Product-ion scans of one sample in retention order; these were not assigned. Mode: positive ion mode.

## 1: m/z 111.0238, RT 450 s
**+++ (above 50% of base peak)** 103.944

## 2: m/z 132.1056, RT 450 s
**+++ (above 50% of base peak)** 86.097, 112.021
**++ (10-50%)** 115.960

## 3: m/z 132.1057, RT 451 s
**+++ (above 50% of base peak)** 86.098, 121.023

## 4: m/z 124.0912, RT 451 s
**+++ (above 50% of base peak)** 120.974

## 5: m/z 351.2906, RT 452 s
**+++ (above 50% of base peak)** 184.071, 262.251, 264.267
**++ (10-50%)** 111.115, 185.072, 198.997, 236.230, 263.249, 295.863, 325.907, 331.298
**+ (below 10%)** 184.123, 221.119, 263.111, 317.924

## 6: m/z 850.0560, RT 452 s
**+++ (above 50% of base peak)** 807.996
**++ (10-50%)** 146.991, 174.080, 184.072, 266.149, 279.948, 304.939, 305.982, 348.971, 429.081, 506.489, 523.965, 524.390, 543.982, 551.823, 610.698, 721.620, 754.582, 761.453, 786.069, 834.580, 847.635

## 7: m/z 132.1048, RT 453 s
**+++ (above 50% of base peak)** 86.097, 132.102
**++ (10-50%)** 101.013, 111.021, 115.963, 120.022
**+ (below 10%)** 108.933, 109.139, 112.017, 114.953

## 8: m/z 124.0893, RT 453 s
**+++ (above 50% of base peak)** 124.086
**+ (below 10%)** 100.444

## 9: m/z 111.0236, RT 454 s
**+++ (above 50% of base peak)** 88.024, 98.962, 100.017, 109.022
**++ (10-50%)** 83.997, 89.003, 91.010, 97.015, 98.011, 109.137, 111.021

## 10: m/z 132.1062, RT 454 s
**+++ (above 50% of base peak)** 132.106
**++ (10-50%)** 86.099, 98.962, 110.012, 111.021, 120.025
**+ (below 10%)** 87.104, 98.009, 117.962, 127.125

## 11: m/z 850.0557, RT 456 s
**+++ (above 50% of base peak)** 184.075, 807.994
**++ (10-50%)** 185.070, 286.956, 305.985, 319.936, 346.943, 361.164, 362.131, 371.105, 417.015, 475.364, 563.976, 565.149, 596.724, 651.029, 742.863, 751.588, 808.975, 809.019, 810.005, 850.048

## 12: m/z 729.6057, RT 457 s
**+++ (above 50% of base peak)** 184.075
**++ (10-50%)** 185.082
**+ (below 10%)** 166.074, 195.093, 200.945, 255.113, 265.242, 274.823, 287.862, 306.289, 311.191, 342.167, 384.321, 391.056, 585.530, 590.527, 625.234, 652.251, 694.483, 697.424, 727.537, 727.592

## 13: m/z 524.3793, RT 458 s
**+++ (above 50% of base peak)** 184.073, 522.342
**++ (10-50%)** 104.109, 236.004, 259.242, 272.908, 312.766, 339.290, 410.741, 433.284, 433.723, 463.872, 468.389, 505.053, 506.354, 507.357, 512.218, 512.558, 521.299, 522.377
**+ (below 10%)** 522.583

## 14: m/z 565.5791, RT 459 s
**+++ (above 50% of base peak)** 282.279, 310.310
**++ (10-50%)** 281.298, 283.288, 299.317, 300.310, 307.189, 309.319, 311.314, 385.215, 521.168
**+ (below 10%)** 126.056, 204.978, 312.324, 327.334, 327.351, 366.012, 383.795, 520.740, 563.280, 563.399, 563.437

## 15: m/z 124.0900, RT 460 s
**+++ (above 50% of base peak)** 124.088
**++ (10-50%)** 81.101

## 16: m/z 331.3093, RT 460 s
**+++ (above 50% of base peak)** 331.309
**++ (10-50%)** 89.042, 99.063, 115.969, 162.909, 181.121, 203.020, 285.893, 303.906, 313.292, 329.164

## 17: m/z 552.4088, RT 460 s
**+++ (above 50% of base peak)** 184.073, 552.412
**++ (10-50%)** 95.008, 104.112, 121.972, 159.997, 168.942, 214.913, 215.027, 223.074, 239.091, 279.904, 300.795, 364.195, 402.669, 451.302, 509.375, 528.577, 536.986, 549.437, 550.100, 550.635

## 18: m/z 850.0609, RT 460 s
**+++ (above 50% of base peak)** 807.991
**++ (10-50%)** 86.096, 184.074, 211.153, 248.931, 250.931, 317.941, 411.971, 451.134, 451.951, 527.467, 543.980, 675.971, 690.473, 696.009, 718.618, 806.425, 808.968, 809.010, 832.505, 848.559, 850.055

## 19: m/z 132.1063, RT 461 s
**+++ (above 50% of base peak)** 132.104
**++ (10-50%)** 86.098, 111.023, 112.018, 115.969, 116.981, 124.966
**+ (below 10%)** 87.096, 91.964, 100.955, 114.956, 126.974

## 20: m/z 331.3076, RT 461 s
**+++ (above 50% of base peak)** 99.050, 223.136, 244.991, 263.911, 295.286, 313.291, 327.845
**++ (10-50%)** 198.078, 220.985, 255.221, 311.277, 312.300, 329.182

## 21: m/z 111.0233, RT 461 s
**+++ (above 50% of base peak)** 98.965, 100.020, 100.108
**++ (10-50%)** 99.996, 101.141, 109.016

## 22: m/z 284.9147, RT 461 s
**+++ (above 50% of base peak)** 233.905, 261.898
**++ (10-50%)** 109.101, 156.991, 192.148, 227.863, 230.880, 235.897, 263.898, 279.070, 279.913, 281.905
**+ (below 10%)** 102.094, 266.932

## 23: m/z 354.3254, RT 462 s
**+++ (above 50% of base peak)** 184.071, 331.302, 332.309
**++ (10-50%)** 87.047, 153.157, 177.049, 221.186, 237.229, 262.251, 265.176, 309.119, 313.081, 313.297, 314.300, 314.806, 333.295, 351.838, 352.281
**+ (below 10%)** 315.089

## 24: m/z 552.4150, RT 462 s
**+++ (above 50% of base peak)** 184.075
**++ (10-50%)** 104.107
**+ (below 10%)** 105.113, 123.966, 142.940, 246.926, 265.260, 265.982, 307.053, 382.988, 383.336, 407.321, 453.949, 481.002, 521.289, 527.992, 529.681, 534.380, 534.672, 536.983, 550.386, 550.636

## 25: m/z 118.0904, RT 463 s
**+++ (above 50% of base peak)** 118.088
**++ (10-50%)** 115.470

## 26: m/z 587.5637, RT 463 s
**+++ (above 50% of base peak)** 104.108, 168.962, 279.019, 402.439, 505.150, 508.793, 536.520, 551.385, 568.145, 568.682
**++ (10-50%)** 217.191, 281.134, 480.969, 560.653

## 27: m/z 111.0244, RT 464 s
**+++ (above 50% of base peak)** 89.002, 101.008, 111.026
**++ (10-50%)** 92.944, 97.011, 100.961

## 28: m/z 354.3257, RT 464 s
**+++ (above 50% of base peak)** 331.300
**++ (10-50%)** 97.107, 117.968, 131.087, 133.972, 147.123, 155.112, 168.041, 184.072, 215.887, 235.246, 264.275, 295.277, 296.276, 310.316, 313.303, 332.312, 333.300, 354.322
**+ (below 10%)** 314.295, 334.720, 349.300

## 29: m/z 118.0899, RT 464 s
**+++ (above 50% of base peak)** 118.087
**++ (10-50%)** 117.958, 118.063

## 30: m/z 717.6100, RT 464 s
**+++ (above 50% of base peak)** 184.072
**++ (10-50%)** 118.091, 234.075, 385.274, 393.986, 403.113, 554.015, 657.589, 679.848, 715.580
**+ (below 10%)** 184.186, 246.840, 259.234, 316.778, 371.345, 399.199, 459.246, 555.781, 578.518, 623.557, 677.757, 715.510

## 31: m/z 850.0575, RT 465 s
**+++ (above 50% of base peak)** 184.076, 808.000, 809.009
**++ (10-50%)** 199.153, 280.269, 285.144, 297.933, 305.976, 328.822, 335.747, 348.981, 357.957, 432.888, 451.964, 519.707, 523.938, 530.152, 675.975, 705.493, 712.589, 834.605, 846.580

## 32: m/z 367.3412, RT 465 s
**+++ (above 50% of base peak)** 262.249
**++ (10-50%)** 95.093, 145.105, 149.124, 159.120, 161.127, 184.891, 218.202, 235.237, 247.239, 259.239, 273.256, 284.289, 347.183, 358.868, 365.177
**+ (below 10%)** 117.960, 262.330

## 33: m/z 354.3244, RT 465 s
**+++ (above 50% of base peak)** 331.311
**++ (10-50%)** 117.074, 124.117, 154.087, 184.084, 243.215, 251.273, 264.272, 265.267, 271.792, 295.283, 311.819, 313.295, 332.159, 332.308, 333.313, 338.772, 350.314
**+ (below 10%)** 336.052

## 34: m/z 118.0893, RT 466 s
**+++ (above 50% of base peak)** 118.089
**++ (10-50%)** 100.509
**+ (below 10%)** 113.121

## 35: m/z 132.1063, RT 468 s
**+++ (above 50% of base peak)** 86.096, 132.102
**++ (10-50%)** 90.508

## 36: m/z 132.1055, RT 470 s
**+++ (above 50% of base peak)** 132.103
**++ (10-50%)** 86.101, 100.511

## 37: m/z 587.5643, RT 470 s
**+++ (above 50% of base peak)** 121.113, 167.026, 201.177, 217.894, 231.068, 319.164, 422.335, 431.993, 469.655, 525.637
**++ (10-50%)** 226.092, 277.886, 290.084, 329.141, 346.132, 413.967, 495.204, 506.502, 555.171, 585.416, 585.978

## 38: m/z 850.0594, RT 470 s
**+++ (above 50% of base peak)** 184.074, 807.991
**++ (10-50%)** 149.042, 181.049, 196.971, 204.090, 227.931, 249.902, 249.935, 278.801, 305.988, 356.082, 590.568, 675.957, 675.990, 808.982, 809.024, 847.625, 848.363
**+ (below 10%)** 125.030, 271.834, 440.992

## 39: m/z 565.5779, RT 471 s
**+++ (above 50% of base peak)** 282.278, 310.311
**++ (10-50%)** 283.282, 299.306, 309.327, 311.316, 327.341
**+ (below 10%)** 142.939, 184.073, 226.084, 281.284, 284.276, 300.304, 312.326, 328.340, 341.892, 372.365, 405.273, 419.258, 425.171, 521.860, 563.376

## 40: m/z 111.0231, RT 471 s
**+++ (above 50% of base peak)** 99.513, 100.511
**++ (10-50%)** 90.512, 106.019, 108.520, 109.515
**+ (below 10%)** 100.597, 108.595, 109.121

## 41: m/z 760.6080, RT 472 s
**+++ (above 50% of base peak)** 184.074
**+ (below 10%)** 185.022, 253.069, 356.756, 391.285, 453.765, 471.710, 497.795, 518.331, 610.111, 619.244, 621.515, 635.151, 640.440, 717.227, 743.577, 750.546, 752.167, 756.511, 758.494, 758.585

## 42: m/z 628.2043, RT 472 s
**+++ (above 50% of base peak)** 371.105
**++ (10-50%)** 223.066, 268.979, 285.005, 286.010, 299.060, 355.073, 356.073, 359.020, 372.102, 373.094, 445.118
**+ (below 10%)** 224.064, 231.066, 281.051, 297.079, 341.020, 357.066, 429.088, 446.123, 447.124, 519.152

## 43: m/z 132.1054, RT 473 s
**+++ (above 50% of base peak)** 132.103
**++ (10-50%)** 86.103, 86.130, 87.098, 99.518

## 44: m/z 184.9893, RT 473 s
**+++ (above 50% of base peak)** 114.960, 143.965, 181.986
**++ (10-50%)** 116.974, 126.963, 128.965, 141.005, 148.963, 161.973, 179.981
**+ (below 10%)** 132.960, 162.005

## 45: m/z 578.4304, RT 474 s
**+++ (above 50% of base peak)** 578.426
**++ (10-50%)** 151.039, 177.132, 181.080, 184.083, 221.108, 229.195, 244.093, 309.058, 329.226, 351.295, 373.725, 376.118, 383.317, 385.300, 397.295, 406.341, 481.400, 510.718, 523.012, 537.310, 563.447

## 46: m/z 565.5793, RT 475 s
**+++ (above 50% of base peak)** 282.280, 310.312
**++ (10-50%)** 281.297, 283.285, 309.320, 311.308, 327.344
**+ (below 10%)** 125.005, 168.034, 182.069, 273.039, 278.886, 280.233, 299.292, 325.204, 379.208, 380.264, 390.256, 483.153, 520.978, 550.443, 563.260

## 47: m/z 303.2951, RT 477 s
**+++ (above 50% of base peak)** 285.280
**++ (10-50%)** 97.098, 153.125, 165.090, 173.005, 173.063, 192.873, 202.857, 262.903, 286.288
**+ (below 10%)** 83.042, 93.071, 206.226, 240.870, 244.972, 245.056, 261.889, 269.274, 279.907, 287.060, 287.284, 288.180

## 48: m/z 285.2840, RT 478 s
**+++ (above 50% of base peak)** 83.086, 153.161, 175.864, 179.147, 191.105, 210.880, 217.885, 233.202, 233.897, 234.898, 235.894, 262.888, 263.882, 265.250, 281.051, 283.266
**++ (10-50%)** 218.856

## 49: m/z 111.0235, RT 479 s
**+++ (above 50% of base peak)** 100.012
**++ (10-50%)** 88.009, 89.007, 94.037, 97.013, 98.009, 98.961
**+ (below 10%)** 101.091

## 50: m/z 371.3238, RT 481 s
**+++ (above 50% of base peak)** 129.057, 147.068
**++ (10-50%)** 101.063, 111.047, 130.061, 241.181, 259.191
**+ (below 10%)** 95.085, 113.131, 121.104, 125.132, 131.999, 148.066, 149.066, 195.969, 242.184, 246.230, 260.190, 261.187, 297.170, 330.124, 369.350

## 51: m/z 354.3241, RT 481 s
**+++ (above 50% of base peak)** 331.303
**++ (10-50%)** 99.059, 101.039, 110.098, 115.963, 116.965, 121.100, 135.092, 184.073, 250.118, 295.328, 313.288, 332.309, 333.302, 333.392, 349.315
**+ (below 10%)** 331.350

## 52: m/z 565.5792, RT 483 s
**+++ (above 50% of base peak)** 282.278, 310.311, 393.300
**++ (10-50%)** 178.122, 184.072, 204.985, 225.093, 250.060, 281.294, 283.280, 284.302, 309.326, 310.914, 311.309, 327.335, 343.215, 353.112, 394.296, 410.655, 413.264, 464.149, 563.322

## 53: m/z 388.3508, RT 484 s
**+++ (above 50% of base peak)** 129.056, 147.065, 371.315
**++ (10-50%)** 101.060, 111.047, 149.022, 241.184, 259.189
**+ (below 10%)** 90.047, 129.082, 130.061, 131.130, 149.043, 149.080, 167.030, 175.147, 179.109, 202.003, 242.185, 260.195, 369.352, 372.324

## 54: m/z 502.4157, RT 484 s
**+++ (above 50% of base peak)** 132.105
**++ (10-50%)** 112.057, 129.058, 133.104, 259.195, 260.928, 264.277, 288.113, 306.242, 309.189, 343.187, 369.090, 369.360, 371.311, 432.843, 459.135, 469.973
**+ (below 10%)** 477.887

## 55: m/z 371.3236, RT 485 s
**+++ (above 50% of base peak)** 129.055, 147.067, 241.178
**++ (10-50%)** 101.063, 111.046, 113.132, 130.057, 148.069, 259.189, 260.194, 369.354, 371.320
**+ (below 10%)** 83.050, 129.084, 147.023, 150.138, 157.095, 161.137, 203.184, 217.201, 242.181, 287.278

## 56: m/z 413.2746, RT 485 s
**+++ (above 50% of base peak)** 93.069, 300.842, 313.285, 331.257, 394.336
**++ (10-50%)** 189.022, 215.998, 285.049, 354.322, 393.035, 411.334

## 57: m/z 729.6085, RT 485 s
**+++ (above 50% of base peak)** 184.075
**++ (10-50%)** 177.090, 185.079, 478.716, 494.311, 726.550, 727.572
**+ (below 10%)** 262.246, 265.099, 272.107, 273.181, 274.094, 359.213, 369.356, 371.914, 432.771, 442.921, 474.651, 490.277, 538.368, 557.746, 712.591

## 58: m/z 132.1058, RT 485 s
**+++ (above 50% of base peak)** 132.102
**++ (10-50%)** 86.099

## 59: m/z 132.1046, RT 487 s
**+++ (above 50% of base peak)** 86.096, 132.104
**++ (10-50%)** 112.019, 115.967, 116.971, 118.971, 122.036, 124.965, 126.968

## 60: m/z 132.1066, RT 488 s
**+++ (above 50% of base peak)** 86.097
**++ (10-50%)** 95.897, 109.022, 111.018, 112.021, 113.015

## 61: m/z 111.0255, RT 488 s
**+++ (above 50% of base peak)** 100.013
**++ (10-50%)** 92.945, 100.958, 107.014

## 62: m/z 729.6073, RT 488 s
**+++ (above 50% of base peak)** 184.072
**+ (below 10%)** 93.070, 185.074, 186.077, 223.983, 237.112, 339.138, 365.187, 383.323, 385.829, 451.126, 459.211, 470.707, 478.323, 539.487, 560.502, 585.526, 589.545, 668.502, 725.538, 726.469, 727.580

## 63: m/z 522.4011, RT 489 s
**+++ (above 50% of base peak)** 154.101, 184.087, 213.193, 336.754, 504.397
**++ (10-50%)** 184.187, 267.951, 299.058, 351.775, 354.055, 385.191, 441.356, 482.696, 504.136, 506.958
**+ (below 10%)** 193.000, 355.897

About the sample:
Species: Homo sapiens
Mass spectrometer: maXis
Preparation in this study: Extraction followed a lab SOP for saliva extraction; LC-MS/MS on a maXis instrument.
Study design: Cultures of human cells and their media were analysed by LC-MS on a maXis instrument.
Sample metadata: material: cell culture; method: maXis
Title: Human cell cultures
Accession: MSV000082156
